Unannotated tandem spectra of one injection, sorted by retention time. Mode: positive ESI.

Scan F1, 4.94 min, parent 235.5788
| m/z | rel. int. |
|---|---|
| 86.0984 | 100 |
| 137.0572 | 36 |
| 201.0705 | 18 |

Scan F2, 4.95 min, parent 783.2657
| m/z | rel. int. |
|---|---|
| 429.1224 | 100 |
| 409.1602 | 72 |
| 410.1630 | 65 |
| 411.1142 | 52 |
| 275.0593 | 45 |
| 413.2674 | 16 |
| 412.1101 | 14 |
| 269.0285 | 13 |
| 387.1765 | 12 |
| 609.9085 | 12 |
| 211.0269 | 12 |
| 413.1911 | 11 |
| 414.0906 | 11 |
| 171.0633 | 10 |

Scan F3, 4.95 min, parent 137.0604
| m/z | rel. int. |
|---|---|
| 137.0594 | 100 |
| 94.0417 | 9 |

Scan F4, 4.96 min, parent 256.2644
| m/z | rel. int. |
|---|---|
| 99.0476 | 100 |
| 137.0659 | 59 |
| 239.1608 | 46 |
| 251.0508 | 46 |
| 100.0734 | 42 |
| 237.1458 | 41 |
| 81.0610 | 40 |
| 237.1097 | 30 |
| 194.1283 | 22 |

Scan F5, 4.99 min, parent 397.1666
| m/z | rel. int. |
|---|---|
| 395.1475 | 100 |
| 98.0650 | 18 |
| 168.1716 | 17 |
| 248.0220 | 16 |
| 251.1288 | 15 |
| 237.0798 | 14 |
| 296.3053 | 14 |
| 179.0639 | 13 |
| 341.1943 | 13 |
| 379.3172 | 12 |
| 372.2590 | 10 |
| 361.2864 | 9 |
| 360.1867 | 7 |
| 395.6617 | 7 |

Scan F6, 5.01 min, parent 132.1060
| m/z | rel. int. |
|---|---|
| 86.0939 | 100 |
| 104.0056 | 45 |

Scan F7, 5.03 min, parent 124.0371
| m/z | rel. int. |
|---|---|
| 124.0867 | 100 |
| 124.0349 | 37 |

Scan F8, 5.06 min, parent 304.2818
| m/z | rel. int. |
|---|---|
| 304.2813 | 100 |
| 286.2724 | 17 |
| 238.2547 | 12 |
| 248.2476 | 11 |
| 183.0618 | 11 |
| 89.0558 | 10 |
| 227.1257 | 9 |
| 287.0768 | 8 |
| 113.0593 | 8 |
| 289.3523 | 7 |
| 177.0255 | 7 |
| 228.8916 | 5 |
| 245.1149 | 4 |
| 268.2697 | 3 |

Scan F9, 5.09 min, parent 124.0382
| m/z | rel. int. |
|---|---|
| 124.0847 | 100 |
| 124.0384 | 24 |
| 124.4071 | 6 |

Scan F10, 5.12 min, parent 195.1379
| m/z | rel. int. |
|---|---|
| 195.1388 | 100 |
| 111.0436 | 13 |
| 166.1203 | 7 |
| 120.0807 | 5 |

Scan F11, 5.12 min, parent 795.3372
| m/z | rel. int. |
|---|---|
| 409.1626 | 100 |
| 410.1663 | 39 |
| 427.1774 | 11 |
| 349.1859 | 10 |
| 225.0831 | 9 |
| 229.1445 | 8 |
| 335.0605 | 8 |
| 293.2136 | 7 |
| 171.0968 | 7 |
| 706.3242 | 7 |
| 190.8566 | 7 |
| 503.1359 | 7 |
| 279.1257 | 7 |
| 285.1302 | 7 |

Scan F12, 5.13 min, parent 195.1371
| m/z | rel. int. |
|---|---|
| 195.1388 | 100 |
| 111.0447 | 38 |

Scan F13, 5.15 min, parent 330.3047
| m/z | rel. int. |
|---|---|
| 294.2770 | 100 |
| 295.2852 | 27 |
| 312.2922 | 14 |
| 265.2693 | 13 |
| 201.0187 | 13 |
| 269.0326 | 13 |
| 81.0733 | 12 |
| 264.2710 | 12 |
| 108.0775 | 12 |
| 194.0345 | 11 |
| 98.9840 | 10 |
| 295.2584 | 10 |
| 236.1377 | 9 |
| 176.0356 | 8 |

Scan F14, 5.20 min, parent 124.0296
| m/z | rel. int. |
|---|---|
| 124.0873 | 100 |
| 124.0379 | 45 |
| 123.0904 | 14 |
| 123.0525 | 10 |

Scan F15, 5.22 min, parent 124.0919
| m/z | rel. int. |
|---|---|
| 124.0873 | 100 |
| 124.0367 | 54 |
| 123.0903 | 25 |
| 123.0552 | 18 |

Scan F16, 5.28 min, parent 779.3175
| m/z | rel. int. |
|---|---|
| 437.1916 | 100 |
| 438.1957 | 35 |
| 693.9974 | 27 |
| 469.9578 | 13 |
| 157.1318 | 12 |
| 724.3778 | 12 |
| 241.0953 | 12 |
| 243.1216 | 11 |
| 89.0588 | 11 |
| 396.1754 | 11 |
| 190.0968 | 10 |
| 737.9804 | 10 |
| 133.0830 | 10 |
| 415.2495 | 10 |

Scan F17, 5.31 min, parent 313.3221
| m/z | rel. int. |
|---|---|
| 268.2613 | 100 |
| 269.2663 | 32 |
| 173.1187 | 7 |
| 285.0562 | 7 |
| 271.9999 | 6 |
| 203.0197 | 6 |
| 233.2250 | 6 |
| 159.9838 | 5 |
| 177.0835 | 4 |
| 297.1606 | 4 |
| 211.2094 | 4 |

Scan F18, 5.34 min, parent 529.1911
| m/z | rel. int. |
|---|---|
| 529.1884 | 100 |
| 271.0796 | 24 |
| 115.0792 | 21 |
| 133.0793 | 20 |
| 177.1252 | 20 |
| 455.1521 | 20 |
| 183.0682 | 16 |
| 181.0797 | 16 |
| 203.0944 | 15 |
| 177.1088 | 14 |
| 134.0890 | 13 |
| 441.1468 | 13 |
| 448.2610 | 12 |
| 479.2360 | 11 |

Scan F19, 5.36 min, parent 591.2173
| m/z | rel. int. |
|---|---|
| 247.0568 | 100 |
| 117.0915 | 57 |
| 133.0832 | 44 |
| 137.0573 | 44 |
| 177.1088 | 35 |
| 248.0674 | 28 |
| 501.2291 | 28 |
| 231.1008 | 28 |
| 288.2908 | 28 |
| 479.0786 | 28 |
| 310.2802 | 26 |
| 272.1242 | 26 |
| 482.2671 | 24 |
| 199.0839 | 23 |

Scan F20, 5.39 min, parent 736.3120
| m/z | rel. int. |
|---|---|
| 736.3181 | 100 |
| 204.0710 | 25 |
| 221.1414 | 21 |
| 133.0867 | 20 |
| 177.0537 | 20 |
| 241.1308 | 18 |
| 289.1114 | 18 |
| 619.0392 | 16 |
| 178.0558 | 16 |
| 265.0363 | 16 |
| 373.1424 | 16 |
| 265.1649 | 16 |
| 175.0961 | 15 |
| 421.1779 | 15 |

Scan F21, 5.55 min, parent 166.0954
| m/z | rel. int. |
|---|---|
| 166.0980 | 100 |
| 149.1325 | 24 |
| 162.0060 | 17 |
| 131.0717 | 15 |
| 161.9899 | 11 |
| 120.9779 | 4 |

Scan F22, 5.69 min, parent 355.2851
| m/z | rel. int. |
|---|---|
| 332.3028 | 100 |
| 331.3014 | 55 |
| 337.2799 | 35 |
| 263.2385 | 35 |
| 79.0204 | 30 |
| 314.3081 | 27 |
| 346.0421 | 23 |
| 195.1331 | 20 |
| 109.0996 | 17 |
| 95.0881 | 16 |
| 329.2802 | 15 |
| 173.1213 | 15 |
| 351.3150 | 15 |
| 161.0954 | 13 |

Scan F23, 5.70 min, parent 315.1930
| m/z | rel. int. |
|---|---|
| 315.1929 | 100 |
| 296.2910 | 41 |
| 297.2959 | 21 |
| 145.0587 | 19 |
| 118.0188 | 16 |
| 264.0815 | 16 |
| 243.2161 | 15 |
| 269.1844 | 15 |
| 171.0830 | 13 |
| 244.0950 | 11 |
| 299.2012 | 11 |
| 229.0423 | 10 |
| 295.2268 | 10 |
| 313.2142 | 10 |

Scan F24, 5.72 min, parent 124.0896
| m/z | rel. int. |
|---|---|
| 107.0614 | 100 |

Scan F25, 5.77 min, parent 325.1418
| m/z | rel. int. |
|---|---|
| 325.1430 | 100 |
| 133.0839 | 45 |
| 249.2498 | 29 |
| 307.2275 | 27 |
| 250.9990 | 26 |
| 209.1187 | 25 |
| 285.2714 | 23 |
| 309.1972 | 19 |
| 183.1543 | 18 |
| 181.0023 | 15 |
| 158.0404 | 5 |

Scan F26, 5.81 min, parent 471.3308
| m/z | rel. int. |
|---|---|
| 471.3293 | 100 |
| 117.0967 | 27 |
| 231.0243 | 24 |
| 329.1766 | 23 |
| 469.3177 | 19 |
| 378.9775 | 18 |
| 351.1205 | 17 |
| 346.1979 | 17 |
| 255.1259 | 16 |
| 115.0852 | 15 |
| 328.1852 | 14 |
| 423.3370 | 14 |
| 364.9579 | 13 |
| 428.1794 | 10 |

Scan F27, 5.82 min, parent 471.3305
| m/z | rel. int. |
|---|---|
| 471.3265 | 100 |
| 156.0969 | 16 |
| 393.1995 | 15 |
| 295.1554 | 13 |
| 469.2386 | 12 |
| 304.1805 | 11 |
| 406.1376 | 10 |
| 437.2567 | 9 |
| 154.0148 | 8 |
| 317.0250 | 3 |

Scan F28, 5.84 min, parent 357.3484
| m/z | rel. int. |
|---|---|
| 296.2957 | 100 |
| 335.1525 | 19 |
| 181.1231 | 16 |
| 233.1009 | 14 |
| 333.3052 | 14 |
| 271.1149 | 14 |
| 339.2386 | 14 |
| 288.9200 | 13 |
| 323.2930 | 13 |
| 332.0951 | 13 |
| 297.2032 | 12 |
| 236.9223 | 11 |
| 355.3206 | 11 |
| 263.9676 | 10 |

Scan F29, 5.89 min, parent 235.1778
| m/z | rel. int. |
|---|---|
| 235.1815 | 100 |
| 86.0935 | 19 |
| 98.9142 | 6 |
| 195.1223 | 5 |
| 145.1208 | 3 |
| 179.0968 | 3 |
| 125.0308 | 1 |

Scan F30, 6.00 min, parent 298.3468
| m/z | rel. int. |
|---|---|
| 298.3502 | 100 |
| 257.2454 | 33 |
| 215.1284 | 21 |
| 91.0512 | 17 |
| 172.0318 | 17 |
| 283.0329 | 17 |
| 263.2347 | 16 |
| 145.0971 | 15 |
| 239.2375 | 15 |
| 279.2296 | 13 |
| 265.2127 | 12 |
| 256.0897 | 11 |
| 283.2722 | 11 |
| 121.0989 | 9 |

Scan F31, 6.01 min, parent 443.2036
| m/z | rel. int. |
|---|---|
| 443.2090 | 100 |
| 441.2313 | 22 |
| 237.1160 | 19 |
| 383.2723 | 14 |
| 213.0975 | 13 |
| 187.0295 | 13 |
| 312.1904 | 12 |
| 160.9988 | 12 |
| 351.1790 | 10 |
| 179.1420 | 9 |
| 409.2561 | 8 |
| 381.2656 | 7 |
| 359.2532 | 7 |

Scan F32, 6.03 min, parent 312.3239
| m/z | rel. int. |
|---|---|
| 312.3249 | 100 |
| 135.0426 | 55 |
| 161.0945 | 28 |
| 259.2195 | 17 |
| 239.0540 | 17 |
| 268.2571 | 16 |
| 250.1489 | 16 |
| 112.1203 | 12 |
| 293.2972 | 11 |
| 247.2026 | 11 |
| 310.3046 | 7 |
| 212.1640 | 5 |

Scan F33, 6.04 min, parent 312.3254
| m/z | rel. int. |
|---|---|
| 312.3246 | 100 |
| 295.2235 | 12 |
| 85.1020 | 12 |
| 167.1388 | 10 |
| 109.1023 | 10 |
| 175.1127 | 10 |
| 155.1776 | 9 |
| 86.9732 | 9 |
| 310.3062 | 9 |
| 135.0440 | 7 |
| 161.0964 | 7 |
| 205.1627 | 7 |
| 279.2440 | 7 |
| 310.1729 | 6 |

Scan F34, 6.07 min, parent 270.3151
| m/z | rel. int. |
|---|---|
| 226.9183 | 100 |
| 232.7421 | 91 |
| 224.0238 | 81 |
| 153.1529 | 80 |
| 141.0793 | 78 |
| 149.0412 | 75 |
| 251.2305 | 75 |
| 217.1877 | 55 |
| 259.9576 | 25 |

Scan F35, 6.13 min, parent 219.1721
| m/z | rel. int. |
|---|---|
| 212.9937 | 100 |
| 209.0387 | 76 |
| 153.9767 | 51 |
| 196.9859 | 50 |

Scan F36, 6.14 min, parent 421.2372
| m/z | rel. int. |
|---|---|
| 421.2343 | 100 |
| 113.1301 | 29 |
| 201.1490 | 26 |
| 203.0441 | 21 |
| 208.0899 | 20 |
| 180.9858 | 19 |
| 289.1078 | 19 |
| 382.0929 | 17 |
| 197.0802 | 16 |
| 315.1268 | 13 |
| 319.1924 | 11 |
| 320.9254 | 9 |
| 350.2941 | 7 |
| 359.1646 | 4 |

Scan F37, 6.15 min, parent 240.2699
| m/z | rel. int. |
|---|---|
| 123.1199 | 100 |
| 109.1008 | 77 |
| 216.9770 | 49 |

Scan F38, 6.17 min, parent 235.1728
| m/z | rel. int. |
|---|---|
| 86.0942 | 100 |
| 119.0475 | 20 |
| 137.0588 | 12 |

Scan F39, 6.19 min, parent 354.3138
| m/z | rel. int. |
|---|---|
| 354.3187 | 100 |
| 331.3021 | 81 |
| 313.2973 | 66 |
| 117.0744 | 29 |
| 332.3015 | 20 |
| 279.2406 | 16 |
| 131.0840 | 13 |
| 337.2357 | 13 |
| 315.1846 | 12 |
| 97.0460 | 11 |
| 272.3009 | 11 |
| 349.3060 | 11 |
| 296.2266 | 10 |
| 151.0993 | 10 |

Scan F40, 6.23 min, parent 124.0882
| m/z | rel. int. |
|---|---|
| 124.0867 | 100 |
| 113.9653 | 5 |

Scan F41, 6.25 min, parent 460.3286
| m/z | rel. int. |
|---|---|
| 313.2757 | 100 |
| 130.0494 | 84 |
| 443.3139 | 83 |
| 442.3160 | 75 |
| 177.1069 | 68 |
| 300.0437 | 67 |
| 186.0839 | 64 |
| 251.9200 | 60 |
| 368.2767 | 60 |
| 424.3082 | 54 |
| 427.2538 | 53 |
| 460.3355 | 53 |
| 415.1636 | 51 |
| 277.1951 | 49 |

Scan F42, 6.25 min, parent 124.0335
| m/z | rel. int. |
|---|---|
| 82.0116 | 100 |

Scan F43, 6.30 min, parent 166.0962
| m/z | rel. int. |
|---|---|
| 166.0962 | 100 |
| 143.9985 | 17 |
| 124.0885 | 9 |
| 155.9729 | 8 |
| 82.0242 | 7 |
| 84.9572 | 6 |
| 120.0807 | 6 |

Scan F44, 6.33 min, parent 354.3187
| m/z | rel. int. |
|---|---|
| 331.3026 | 100 |
| 332.3059 | 30 |
| 313.2901 | 22 |
| 131.0889 | 15 |
| 113.0332 | 9 |
| 218.0483 | 8 |
| 350.3223 | 7 |
| 117.0835 | 6 |
| 352.2594 | 6 |
| 95.0197 | 6 |
| 141.0843 | 6 |
| 349.3122 | 6 |
| 148.0855 | 5 |
| 231.1340 | 5 |

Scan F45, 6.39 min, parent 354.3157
| m/z | rel. int. |
|---|---|
| 331.3016 | 100 |
| 354.3157 | 50 |
| 313.2953 | 32 |
| 117.0746 | 22 |
| 332.3063 | 21 |
| 103.0524 | 15 |
| 153.1078 | 15 |
| 175.1497 | 15 |
| 131.0883 | 14 |
| 299.2374 | 11 |
| 173.1075 | 11 |
| 203.1275 | 11 |
| 77.0019 | 10 |
| 338.3519 | 10 |

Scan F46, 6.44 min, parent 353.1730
| m/z | rel. int. |
|---|---|
| 331.3015 | 100 |
| 353.1697 | 41 |
| 314.2809 | 14 |
| 233.1504 | 13 |
| 99.0597 | 13 |
| 349.3194 | 13 |
| 350.3121 | 11 |
| 117.0673 | 11 |
| 309.1044 | 10 |
| 329.2749 | 10 |
| 155.1239 | 9 |
| 332.3083 | 9 |
| 313.3056 | 9 |
| 351.2904 | 8 |

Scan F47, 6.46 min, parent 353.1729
| m/z | rel. int. |
|---|---|
| 331.3009 | 100 |
| 313.2920 | 43 |
| 245.1559 | 24 |
| 141.1127 | 21 |
| 215.1080 | 19 |
| 349.3097 | 18 |
| 109.0628 | 17 |
| 151.0764 | 17 |
| 113.0271 | 17 |
| 332.2943 | 15 |
| 335.2553 | 15 |
| 95.0134 | 14 |
| 142.9287 | 14 |
| 245.0867 | 13 |

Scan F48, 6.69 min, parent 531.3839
| m/z | rel. int. |
|---|---|
| 531.3873 | 100 |
| 133.0852 | 99 |
| 177.1120 | 65 |
| 529.3660 | 65 |
| 89.0579 | 50 |
| 117.0904 | 48 |
| 221.1404 | 32 |
| 99.0802 | 27 |
| 87.0424 | 23 |
| 155.0973 | 23 |
| 267.1903 | 20 |
| 283.2707 | 19 |
| 115.0721 | 19 |
| 191.0319 | 18 |

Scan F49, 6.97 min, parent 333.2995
| m/z | rel. int. |
|---|---|
| 151.0986 | 100 |
| 333.2955 | 60 |
| 133.0874 | 49 |
| 89.0613 | 20 |
| 97.1010 | 20 |
| 83.0923 | 14 |
| 113.1311 | 14 |
| 271.2544 | 7 |
| 132.8907 | 5 |

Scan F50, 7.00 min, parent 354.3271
| m/z | rel. int. |
|---|---|
| 331.3022 | 100 |
| 332.3015 | 15 |
| 313.2959 | 11 |
| 97.0996 | 10 |
| 349.3178 | 8 |
| 295.2718 | 7 |
| 352.3304 | 6 |
| 95.0118 | 6 |
| 245.2262 | 6 |
| 335.2945 | 6 |
| 169.1617 | 6 |
| 327.2166 | 6 |
| 125.1245 | 5 |
| 295.2157 | 5 |

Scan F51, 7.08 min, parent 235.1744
| m/z | rel. int. |
|---|---|
| 86.0966 | 100 |
| 110.0658 | 16 |

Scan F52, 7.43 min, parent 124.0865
| m/z | rel. int. |
|---|---|
| 124.0869 | 100 |
| 124.0373 | 11 |
| 123.0899 | 2 |

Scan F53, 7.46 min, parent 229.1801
| m/z | rel. int. |
|---|---|
| 229.1828 | 100 |
| 173.1497 | 22 |
| 163.9639 | 9 |

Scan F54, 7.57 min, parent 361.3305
| m/z | rel. int. |
|---|---|
| 151.0959 | 100 |
| 361.3253 | 54 |
| 89.0577 | 41 |
| 97.1037 | 19 |
| 267.2760 | 17 |
| 133.0839 | 17 |
| 283.1980 | 14 |
| 342.2962 | 13 |
| 109.0984 | 12 |
| 134.0927 | 12 |
| 82.0760 | 11 |
| 111.1127 | 11 |
| 155.1756 | 11 |
| 85.1048 | 10 |

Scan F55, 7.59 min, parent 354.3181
| m/z | rel. int. |
|---|---|
| 331.3015 | 100 |
| 354.3174 | 77 |
| 332.3028 | 25 |
| 313.2921 | 19 |
| 349.3122 | 19 |
| 99.0606 | 10 |
| 147.0830 | 8 |
| 131.0888 | 8 |
| 333.3031 | 8 |
| 77.0044 | 6 |
| 295.2746 | 6 |
| 145.1024 | 5 |
| 132.0925 | 5 |
| 253.2881 | 4 |

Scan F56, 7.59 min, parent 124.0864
| m/z | rel. int. |
|---|---|
| 124.0868 | 100 |
| 115.9654 | 4 |

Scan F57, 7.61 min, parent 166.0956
| m/z | rel. int. |
|---|---|
| 166.0959 | 100 |
| 124.0881 | 26 |
| 150.0658 | 6 |

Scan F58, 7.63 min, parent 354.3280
| m/z | rel. int. |
|---|---|
| 331.3002 | 100 |
| 332.3036 | 29 |
| 313.2932 | 15 |
| 349.3166 | 7 |
| 147.0825 | 7 |
| 314.2964 | 7 |
| 333.3019 | 6 |
| 107.0524 | 5 |
| 115.0578 | 5 |
| 117.0725 | 5 |

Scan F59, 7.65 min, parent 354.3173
| m/z | rel. int. |
|---|---|
| 354.3192 | 100 |
| 331.3015 | 98 |
| 332.3016 | 25 |
| 313.2913 | 18 |
| 349.3104 | 18 |
| 131.0928 | 8 |
| 333.3041 | 7 |
| 193.0864 | 5 |
| 95.0138 | 5 |
| 209.1707 | 4 |

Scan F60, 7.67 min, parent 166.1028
| m/z | rel. int. |
|---|---|
| 124.0896 | 100 |
| 125.0737 | 32 |
| 124.0638 | 22 |
| 109.1013 | 17 |
| 148.0854 | 15 |
| 149.0873 | 7 |

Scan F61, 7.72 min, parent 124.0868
| m/z | rel. int. |
|---|---|
| 124.0861 | 100 |
| 124.0369 | 15 |
| 123.0895 | 2 |

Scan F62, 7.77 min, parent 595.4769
| m/z | rel. int. |
|---|---|
| 595.4717 | 100 |
| 177.1126 | 72 |
| 133.0843 | 59 |
| 283.1787 | 35 |
| 117.0916 | 30 |
| 142.9365 | 30 |
| 593.4236 | 30 |
| 89.0590 | 28 |
| 371.2294 | 28 |
| 507.4229 | 23 |
| 112.1250 | 21 |
| 559.3999 | 21 |
| 239.1480 | 19 |
| 401.3730 | 18 |

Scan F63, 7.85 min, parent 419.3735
| m/z | rel. int. |
|---|---|
| 195.1242 | 100 |
| 419.3788 | 90 |
| 133.0905 | 38 |
| 177.1115 | 31 |
| 151.0985 | 14 |
| 89.0601 | 13 |
| 141.1621 | 12 |
| 209.0584 | 12 |
| 357.1866 | 12 |
| 197.1299 | 11 |
| 231.1600 | 11 |
| 271.2447 | 11 |
| 134.0889 | 9 |
| 383.3626 | 9 |

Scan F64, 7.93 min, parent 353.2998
| m/z | rel. int. |
|---|---|
| 331.3028 | 100 |
| 332.3069 | 25 |
| 99.0609 | 15 |
| 313.2859 | 12 |
| 349.3036 | 11 |
| 95.0156 | 9 |
| 131.0886 | 8 |
| 147.0833 | 8 |
| 78.0065 | 6 |
| 231.1768 | 5 |
| 117.0760 | 5 |
| 329.2911 | 4 |
| 132.0891 | 4 |

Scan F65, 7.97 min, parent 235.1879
| m/z | rel. int. |
|---|---|
| 86.0976 | 100 |
| 107.9364 | 16 |
| 177.0771 | 14 |
| 168.0385 | 12 |
| 194.9439 | 10 |

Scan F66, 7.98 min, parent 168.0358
| m/z | rel. int. |
|---|---|
| 168.0361 | 100 |
| 151.0123 | 31 |
| 125.0749 | 17 |
| 124.0830 | 11 |

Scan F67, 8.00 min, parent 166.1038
| m/z | rel. int. |
|---|---|
| 124.0926 | 100 |
| 149.0653 | 39 |
| 83.0646 | 37 |

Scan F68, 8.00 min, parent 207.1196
| m/z | rel. int. |
|---|---|
| 165.1135 | 100 |
| 148.0480 | 34 |
| 148.0835 | 21 |
| 166.1029 | 20 |
| 173.0683 | 15 |

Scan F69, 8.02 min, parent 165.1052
| m/z | rel. int. |
|---|---|
| 124.0869 | 100 |
| 125.0651 | 29 |

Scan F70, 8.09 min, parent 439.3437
| m/z | rel. int. |
|---|---|
| 439.3459 | 100 |
| 311.2708 | 10 |
| 421.1752 | 6 |
| 437.3217 | 6 |
| 344.2585 | 6 |
| 95.0819 | 5 |
| 149.0257 | 5 |
| 313.2953 | 5 |
| 421.9777 | 5 |
| 263.1872 | 5 |
| 297.2248 | 5 |
| 97.1007 | 5 |
| 169.0373 | 5 |
| 355.2695 | 5 |

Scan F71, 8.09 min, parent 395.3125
| m/z | rel. int. |
|---|---|
| 395.3169 | 100 |
| 109.0999 | 16 |
| 254.1240 | 11 |
| 353.2923 | 9 |
| 393.2601 | 9 |
| 124.0389 | 5 |
| 354.2984 | 5 |
| 329.2375 | 4 |

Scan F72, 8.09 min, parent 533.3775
| m/z | rel. int. |
|---|---|
| 533.3809 | 100 |
| 89.0569 | 13 |
| 391.2454 | 9 |
| 195.0998 | 9 |
| 530.3854 | 8 |
| 397.2486 | 7 |
| 347.2090 | 7 |
| 167.0695 | 6 |
| 191.1774 | 6 |
| 283.1195 | 6 |
| 513.3071 | 6 |
| 147.1129 | 6 |
| 283.2907 | 6 |
| 531.5014 | 6 |

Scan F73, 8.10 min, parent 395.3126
| m/z | rel. int. |
|---|---|
| 395.3125 | 100 |
| 393.3046 | 22 |
| 393.2246 | 15 |
| 213.1599 | 14 |
| 254.2433 | 12 |
| 125.0946 | 12 |
| 377.3519 | 11 |
| 169.1205 | 10 |
| 353.2862 | 9 |
| 223.1328 | 9 |
| 253.0255 | 8 |
| 357.2831 | 7 |
| 393.2736 | 7 |
| 203.1816 | 2 |

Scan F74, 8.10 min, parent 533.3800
| m/z | rel. int. |
|---|---|
| 533.3810 | 100 |
| 195.1004 | 10 |
| 249.0992 | 9 |
| 147.1019 | 9 |
| 523.3021 | 9 |
| 339.2862 | 9 |
| 89.0551 | 8 |
| 221.1404 | 8 |
| 191.1348 | 8 |
| 314.2602 | 8 |
| 435.2051 | 6 |
| 351.2714 | 6 |
| 125.1270 | 6 |
| 239.1232 | 6 |

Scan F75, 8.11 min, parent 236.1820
| m/z | rel. int. |
|---|---|
| 86.0965 | 100 |
| 236.1851 | 93 |

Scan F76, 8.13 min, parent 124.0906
| m/z | rel. int. |
|---|---|
| 124.0864 | 100 |
| 124.0378 | 11 |
| 123.0976 | 4 |
| 124.1521 | 1 |
| 124.1279 | 1 |

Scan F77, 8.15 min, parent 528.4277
| m/z | rel. int. |
|---|---|
| 229.1430 | 100 |
| 339.2874 | 74 |
| 493.3820 | 40 |
| 340.2858 | 30 |
| 494.3980 | 27 |
| 528.4313 | 22 |
| 230.1465 | 18 |
| 109.1007 | 14 |
| 132.0994 | 13 |
| 525.2775 | 12 |
| 147.1033 | 11 |
| 175.0973 | 11 |
| 251.1463 | 11 |
| 87.0434 | 10 |

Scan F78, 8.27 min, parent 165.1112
| m/z | rel. int. |
|---|---|
| 165.1124 | 100 |
| 124.0888 | 75 |
| 125.0743 | 35 |
| 148.0838 | 17 |
| 120.0832 | 15 |
| 83.0592 | 14 |

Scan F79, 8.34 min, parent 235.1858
| m/z | rel. int. |
|---|---|
| 86.0959 | 100 |
| 87.0993 | 21 |
| 175.0923 | 12 |
| 145.8939 | 10 |
| 174.0749 | 10 |
| 151.0995 | 8 |
| 168.1660 | 7 |
| 176.0721 | 6 |

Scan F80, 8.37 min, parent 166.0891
| m/z | rel. int. |
|---|---|
| 124.0857 | 100 |
| 83.0622 | 19 |
| 125.0790 | 15 |
| 108.0653 | 12 |
| 138.1021 | 9 |

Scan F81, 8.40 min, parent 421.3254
| m/z | rel. int. |
|---|---|
| 421.3295 | 100 |
| 403.3791 | 16 |
| 140.0700 | 14 |
| 97.0632 | 13 |
| 117.0934 | 12 |
| 191.1792 | 12 |
| 278.8337 | 8 |
| 381.2408 | 7 |
| 278.8110 | 6 |

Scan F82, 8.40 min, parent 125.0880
| m/z | rel. int. |
|---|---|
| 84.0604 | 100 |
| 84.0481 | 95 |

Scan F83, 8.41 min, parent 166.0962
| m/z | rel. int. |
|---|---|
| 166.0987 | 100 |
| 124.0843 | 11 |
| 151.0546 | 4 |
| 125.0726 | 4 |
| 83.0591 | 3 |
| 149.0890 | 2 |
| 125.1290 | 1 |

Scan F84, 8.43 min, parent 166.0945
| m/z | rel. int. |
|---|---|
| 124.0866 | 100 |
| 125.0834 | 12 |
| 151.0109 | 12 |

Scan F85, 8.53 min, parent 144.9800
| m/z | rel. int. |
|---|---|
| 121.9686 | 100 |
| 144.9827 | 94 |
| 104.0433 | 22 |
| 105.0183 | 20 |
| 86.0361 | 12 |
| 122.1225 | 5 |

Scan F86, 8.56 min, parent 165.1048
| m/z | rel. int. |
|---|---|
| 124.0858 | 100 |
| 112.0667 | 21 |

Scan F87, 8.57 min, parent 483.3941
| m/z | rel. int. |
|---|---|
| 169.0298 | 100 |
| 83.0919 | 95 |
| 480.3081 | 72 |
| 226.0293 | 69 |
| 115.0798 | 59 |
| 383.2080 | 44 |
| 441.3066 | 40 |
| 407.3642 | 32 |
| 449.2664 | 32 |
| 481.2453 | 32 |
| 469.4051 | 26 |
| 209.1142 | 17 |

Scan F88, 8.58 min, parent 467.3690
| m/z | rel. int. |
|---|---|
| 467.3701 | 100 |
| 225.0904 | 13 |
| 331.3243 | 10 |
| 449.3846 | 10 |
| 381.2910 | 10 |
| 439.0827 | 9 |
| 179.0885 | 9 |
| 299.0835 | 8 |
| 300.9777 | 8 |
| 198.1285 | 8 |
| 297.9245 | 8 |
| 242.2789 | 8 |
| 409.4252 | 8 |
| 189.0584 | 7 |

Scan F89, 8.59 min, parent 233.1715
| m/z | rel. int. |
|---|---|
| 86.0982 | 100 |
| 173.0304 | 41 |
| 189.0662 | 32 |
| 149.0877 | 32 |
| 216.1127 | 31 |
| 190.0912 | 27 |

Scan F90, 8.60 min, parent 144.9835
| m/z | rel. int. |
|---|---|
| 144.9816 | 100 |
| 121.9664 | 84 |
| 104.0458 | 60 |
| 85.0406 | 18 |
| 129.0269 | 12 |

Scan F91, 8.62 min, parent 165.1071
| m/z | rel. int. |
|---|---|
| 124.0878 | 100 |

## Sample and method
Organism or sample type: Homo sapiens
Instrument: maXis
Preparation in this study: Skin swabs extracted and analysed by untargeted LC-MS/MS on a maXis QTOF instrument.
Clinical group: psoriasis
Material: skin swab
Title: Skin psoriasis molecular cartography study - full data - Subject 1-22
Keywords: Skin, Psoriasis
